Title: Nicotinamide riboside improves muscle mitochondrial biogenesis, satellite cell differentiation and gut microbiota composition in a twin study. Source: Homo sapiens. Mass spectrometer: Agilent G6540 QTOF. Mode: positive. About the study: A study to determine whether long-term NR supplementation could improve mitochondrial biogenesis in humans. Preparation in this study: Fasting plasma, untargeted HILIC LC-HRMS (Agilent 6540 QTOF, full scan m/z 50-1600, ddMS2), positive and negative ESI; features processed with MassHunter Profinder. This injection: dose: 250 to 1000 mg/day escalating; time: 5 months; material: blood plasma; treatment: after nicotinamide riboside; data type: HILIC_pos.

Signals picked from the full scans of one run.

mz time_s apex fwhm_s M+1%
312.364 604 3.9e2 9 -
279.159 605 6.6e2 7 -
325.203 605 4.9e2 16 -
422.327 605 4.9e2 10 -
251.185 607 7.8e2 13 -
600.468 607 3.8e2 4 -
336.324 608 7.8e2 25 -
193.930 608 6.0e2 7 -
235.092 609 4.3e2 4 -
239.148 609 6.4e2 16 -
393.291 609 6.1e2 17 -
182.137 609 4.4e2 9 -
256.176 610 5.4e2 12 -
226.159 610 4.9e2 4 -
382.377 610 7.8e2 5 -
358.366 610 4.4e2 10 -
439.379 610 4.4e2 7 -
437.345 611 9.6e2 12 -
212.151 611 6.3e2 6 -
413.269 611 4.2e2 13 -
380.336 611 4.2e2 10 -
111.055 612 5.8e2 40 -
177.957 612 5.5e2 16 -
614.483 612 5.1e2 10 -
226.184 612 4.7e2 4 -
300.205 612 3.8e2 12 -
165.110 613 5.9e2 3 -
114.092 613 5.1e2 7 -
218.984 613 4.8e2 16 -
139.048 613 3.8e2 10 -
408.364 613 3.7e2 6 -
146.081 614 7.1e2 4 -
310.309 614 5.5e2 16 -
428.338 614 5.5e2 20 -
229.199 614 4.9e2 19 -
196.125 614 5.8e2 20 -
419.315 614 5.2e2 3 -
145.076 615 7.9e2 14 -
394.349 615 6.9e2 4 -
537.535 615 6.1e2 10 -
281.195 616 5.5e2 11 -
408.371 616 3.9e2 7 -
113.132 617 4.7e2 5 -
312.236 617 4.5e2 8 -
369.384 617 4.2e2 15 -
708.509 617 6.1e2 9 -
166.122 617 4.8e2 25 -
358.368 617 4.1e2 26 -
193.928 618 4.0e2 5 -
395.168 618 4.0e2 20 -
165.112 619 7.5e2 33 -
428.342 619 5.1e2 3 -
227.175 620 6.9e2 10 -
211.086 620 5.5e2 5 -
157.172 620 5.1e2 8 -
225.130 620 8.1e2 5 -
382.380 621 8.2e2 29 -
340.350 621 4.9e2 43 -
273.253 621 6.0e2 19 -
155.081 621 5.4e2 6 -
147.055 621 4.3e2 4 -
123.055 623 6.1e2 17 -
422.324 623 4.2e2 5 -
157.133 623 3.9e2 20 -
90.935 623 5.6e2 4 -
150.111 623 4.2e2 7 -
235.000 623 4.2e2 18 -
394.165 624 1.3e3 32 -
226.160 624 7.2e2 8 -
142.097 625 8.3e2 25 -
316.320 625 5.3e2 17 -
178.108 625 4.5e2 19 -
413.266 625 4.0e2 10 -
193.929 626 5.5e2 3 -
273.252 626 4.7e2 6 -
146.080 626 4.7e2 24 -
419.315 626 3.7e2 8 -
103.050 627 7.5e2 4 -
223.154 628 1.3e3 23 -
119.089 628 1.2e3 7 -
251.186 628 9.8e2 20 -
225.129 628 8.0e2 5 -
203.062 628 5.3e2 7 -
325.202 628 4.3e2 13 -
193.143 629 1.5e3 27 -
309.228 629 7.3e2 24 -
199.129 629 5.0e2 3 -
294.204 629 3.7e2 10 -
152.118 630 1.3e3 13 -
59.049 630 4.0e2 16 -
272.229 631 4.8e2 3 -
193.930 631 4.2e2 4 -
408.365 631 3.8e2 7 -
135.043 631 4.6e2 4 -
251.152 631 4.4e2 5 -
322.286 631 4.1e2 25 -
117.090 631 3.9e2 7 -
210.165 632 4.5e2 7 -
295.212 632 1.2e3 17 -
150.113 632 8.5e2 11 -
239.081 632 5.4e2 7 -
310.232 632 4.3e2 8 -
225.131 633 6.1e2 16 -
214.252 633 4.1e2 12 -
369.384 633 3.8e2 13 -
196.126 634 9.8e2 9 -
89.060 634 6.0e2 23 -
238.172 634 4.6e2 10 -
298.223 634 4.3e2 16 -
372.346 634 4.0e2 20 -
182.985 635 1.1e3 26 -
273.251 635 6.2e2 3 -
267.181 635 4.4e2 8 -
281.196 636 8.8e2 17 -
143.117 636 5.6e2 20 -
177.957 636 4.7e2 4 -
251.147 636 4.7e2 12 -
296.210 636 4.1e2 7 -
195.186 636 7.0e2 20 -
182.138 636 5.5e2 10 -
237.170 637 1.7e3 19 -
435.322 637 1.2e3 72 -
149.023 637 1.1e3 10 -
152.100 637 6.5e2 15 -
350.323 637 6.3e2 3 -
237.233 637 6.2e2 9 -
168.123 638 1.9e3 32 -
211.087 638 4.9e2 14 -
236.149 638 3.9e2 9 -
173.077 638 3.8e2 4 -
384.403 639 8.8e2 21 -
256.176 639 7.8e2 12 -
279.160 639 6.1e2 6 -
209.103 639 5.8e2 5 -
366.374 639 4.5e2 10 -
419.315 639 3.9e2 3 -
199.130 639 7.9e2 9 -
209.138 639 7.7e2 27 -
196.153 640 6.3e2 4 -
103.050 640 4.5e2 4 -
312.363 640 3.8e2 4 -
239.149 640 1.2e3 22 -
218.983 640 4.0e2 7 -
336.324 641 8.4e2 12 -
707.492 641 7.2e2 6 -
563.464 641 6.0e2 3 -
483.404 643 5.5e2 7 -
90.935 643 4.5e2 10 -
593.596 644 6.9e2 7 59
179.127 645 5.5e2 12 -
227.174 645 5.4e2 10 -
209.102 645 5.0e2 7 -
714.592 645 3.9e2 4 -
522.599 645 3.9e2 7 -
439.385 646 7.8e2 7 -
139.048 647 3.8e2 26 -
282.279 647 6.7e2 2 -
226.181 647 5.8e2 4 -
172.956 648 6.0e2 6 -
684.601 648 4.9e2 6 -
235.000 649 3.9e2 9 -
340.353 650 6.2e2 16 -
768.705 650 3.8e2 4 -
111.055 651 8.1e2 3 -
147.054 651 4.9e2 12 -
782.723 651 4.3e2 7 -
211.091 651 4.1e2 9 -
700.626 652 7.3e2 9 71
822.754 652 4.9e2 6 -
848.768 652 4.7e2 6 62
513.418 653 7.4e2 4 -
351.328 653 5.9e2 11 -
683.600 653 5.6e2 7 -
251.184 653 5.2e2 12 -
808.737 653 4.2e2 6 -
796.735 653 4.9e2 7 -
223.988 653 4.3e2 10 -
924.024 654 4.4e2 4 -
876.802 654 4.0e2 8 58
824.771 654 4.2e2 6 -
902.816 654 4.0e2 7 -
850.782 655 3.8e2 7 -
354.336 656 6.8e2 11 -
243.290 656 4.9e2 10 -
454.373 656 4.9e2 11 -
334.310 657 5.4e2 9 -
337.324 658 5.4e2 6 -
123.098 658 4.1e2 8 -
279.159 658 9.0e2 5 -
216.195 659 5.8e2 13 -
325.201 659 4.7e2 10 -
256.226 659 4.5e2 6 -
213.147 659 5.6e2 5 -
256.176 659 5.1e2 12 -
676.677 659 4.9e2 29 -
410.348 659 4.7e2 12 -
243.206 660 6.3e2 11 -
528.421 660 5.5e2 5 -
214.181 661 8.2e2 11 -
337.326 661 6.9e2 9 -
139.051 661 5.8e2 7 -
119.088 661 3.9e2 4 -
319.287 662 4.6e2 6 -
498.401 662 4.3e2 6 -
408.333 663 5.7e2 6 -
172.169 663 4.9e2 10 -
235.132 663 3.9e2 5 -
409.371 664 7.8e2 20 -
169.085 664 4.5e2 13 -
199.127 664 7.0e2 4 -
114.055 664 5.2e2 25 -
396.359 664 4.4e2 10 -
708.513 664 3.9e2 10 -
604.386 665 9.1e2 18 -
352.323 665 5.3e2 10 -
300.198 665 4.9e2 4 -
672.532 665 6.1e2 6 -
419.315 665 5.3e2 5 -
421.349 665 4.2e2 13 -
149.070 665 3.8e2 4 -
212.145 666 1.6e3 15 -
213.144 666 4.4e2 5 -
283.280 666 4.3e2 4 -
466.374 666 3.9e2 8 -
325.202 667 6.5e2 18 -
498.410 667 4.4e2 6 -
605.388 667 4.2e2 18 -
123.055 667 6.3e2 12 -
277.200 667 6.3e2 25 -
703.537 667 4.1e2 21 -
309.297 668 7.8e2 6 -
112.039 668 7.3e2 28 -
251.185 668 6.0e2 7 -
547.396 668 5.1e2 10 -
251.154 668 4.8e2 10 -
406.201 668 4.2e2 10 -
688.515 668 3.7e2 6 -
230.175 668 5.8e2 9 -
209.161 668 5.6e2 7 -
400.304 668 3.8e2 8 -
382.335 668 3.7e2 7 -
364.308 669 7.0e2 9 -
279.161 669 7.0e2 7 -
566.567 669 4.9e2 32 -
147.056 669 4.9e2 12 -
133.076 669 4.8e2 25 -
440.373 669 4.2e2 4 -
297.241 669 3.9e2 12 -
319.285 670 5.8e2 11 -
226.122 670 5.6e2 13 -
429.339 670 5.1e2 17 -
470.384 670 4.3e2 10 -
64.016 670 9.9e2 3 -
107.070 670 5.9e2 6 -
178.123 670 5.6e2 6 -
290.283 670 4.8e2 9 -
396.357 670 4.5e2 7 -
629.502 670 3.9e2 27 -
422.346 671 7.0e2 23 -
665.459 671 5.9e2 38 -
484.407 671 5.2e2 7 -
193.144 672 5.8e2 6 -
208.170 672 5.1e2 9 -
508.544 672 5.1e2 19 -
131.081 672 4.9e2 20 -
601.470 672 4.8e2 25 -
243.137 672 4.4e2 6 -
272.259 672 4.0e2 18 -
469.392 672 9.3e2 38 -
195.149 672 6.7e2 2 -
429.337 672 5.5e2 7 -
216.197 672 4.7e2 5 -
746.559 672 4.5e2 28 -
313.328 673 6.1e2 31 -
300.208 673 5.6e2 4 -
806.564 673 3.9e2 4 -
257.222 673 1.1e3 24 -
228.232 673 4.9e2 7 -
134.096 674 7.7e2 6 -
266.223 674 4.0e2 4 -
283.283 674 3.9e2 12 -
159.157 675 1.0e3 4 -
256.176 675 5.4e2 3 -
645.501 675 5.4e2 16 -
563.466 675 4.7e2 23 -
542.428 675 4.6e2 7 -
392.344 675 4.0e2 4 -
225.122 675 4.0e2 8 -
200.164 675 8.8e2 9 -
172.130 675 5.9e2 3 -
237.232 676 6.3e2 13 -
283.175 676 5.3e2 6 -
349.298 676 4.1e2 9 -
294.245 676 3.9e2 7 -
227.174 676 1.5e3 15 -
181.169 676 6.5e2 7 -
454.380 676 4.3e2 7 -
381.341 677 8.2e2 20 -
337.325 677 7.2e2 14 -
245.193 677 5.8e2 11 -
498.410 677 4.3e2 4 -
193.142 678 8.3e2 16 -
213.147 678 6.9e2 9 -
782.566 678 4.8e2 8 -
224.130 678 4.6e2 5 -
171.100 678 4.1e2 7 -
344.230 678 3.9e2 11 -
234.221 678 7.6e2 20 -
195.147 678 7.4e2 6 -
255.205 678 3.7e2 9 -
257.225 679 7.0e2 8 -
206.190 679 6.9e2 10 -
347.315 679 5.5e2 28 -
369.349 679 5.2e2 11 -
295.227 679 5.0e2 3 -
352.317 679 4.4e2 16 -
170.120 679 3.9e2 9 -
462.319 680 5.4e2 4 -
235.132 680 4.9e2 13 -
138.101 680 4.2e2 9 -
760.578 680 3.8e2 23 -
201.105 680 3.7e2 4 -
227.177 680 1.5e3 3 -
378.324 680 9.8e2 21 -
176.144 680 7.9e2 15 -
209.162 680 7.2e2 5 -
235.134 680 5.8e2 10 -
172.099 680 4.7e2 6 -
392.288 680 4.6e2 5 -
123.055 680 4.3e2 11 -
758.569 681 6.9e2 20 -
199.182 681 5.7e2 4 -
147.056 681 5.2e2 5 -
688.515 681 4.8e2 6 67
394.317 681 4.8e2 7 -
153.137 681 4.7e2 14 -
760.584 681 4.5e2 7 -
498.400 681 4.4e2 4 -
226.122 681 5.7e2 13 -
366.319 681 4.2e2 6 -
354.337 682 8.1e2 4 -
234.099 682 7.6e2 16 -
297.244 682 5.3e2 6 -
484.388 682 4.5e2 7 -
90.935 683 9.2e2 29 -
406.200 683 6.6e2 9 -
172.132 683 5.5e2 5 -
218.078 683 4.3e2 6 -
542.442 683 3.9e2 8 -
327.199 683 3.8e2 4 -
149.024 683 5.8e2 5 -
251.153 683 5.8e2 12 -
300.201 684 6.7e2 7 -
356.078 684 4.8e2 16 -
164.144 684 7.7e2 7 -
429.340 684 5.5e2 13 -
255.208 684 5.0e2 14 -
732.544 684 4.5e2 15 -
759.573 684 4.1e2 25 -
111.056 684 3.9e2 5 -
365.344 685 7.0e2 13 -
152.117 685 5.8e2 5 -
107.070 685 4.8e2 5 -
382.317 685 4.4e2 7 -
244.263 685 4.2e2 9 -
283.280 685 3.9e2 4 -
344.229 686 5.8e2 18 -
454.370 686 5.0e2 10 -
369.345 686 4.8e2 6 -
169.087 686 4.7e2 18 -
209.134 686 4.2e2 5 -
484.340 686 4.2e2 4 -
322.286 686 7.9e2 21 -
277.200 686 6.1e2 5 -
157.132 686 4.7e2 12 -
169.130 686 3.9e2 8 -
319.285 687 9.1e2 7 -
251.184 687 6.9e2 9 -
309.293 687 6.0e2 5 -
629.505 687 4.6e2 15 -
508.547 687 4.4e2 9 -
298.047 687 5.3e2 7 -
288.255 687 4.0e2 9 -
318.027 687 4.0e2 13 -
245.194 688 6.3e2 4 -
89.060 688 5.8e2 38 -
133.076 688 4.3e2 5 -
216.160 688 3.9e2 4 -
283.176 689 7.1e2 7 -
214.182 689 6.7e2 15 -
266.223 689 5.9e2 13 -
242.216 689 5.3e2 7 -
410.346 689 5.1e2 31 -
214.254 689 4.1e2 6 -
226.179 690 1.9e3 46 -
171.148 690 7.1e2 5 -
256.225 690 5.5e2 8 -
711.203 690 5.0e2 5 -
199.129 690 1.2e3 20 -
372.347 690 9.0e2 7 -
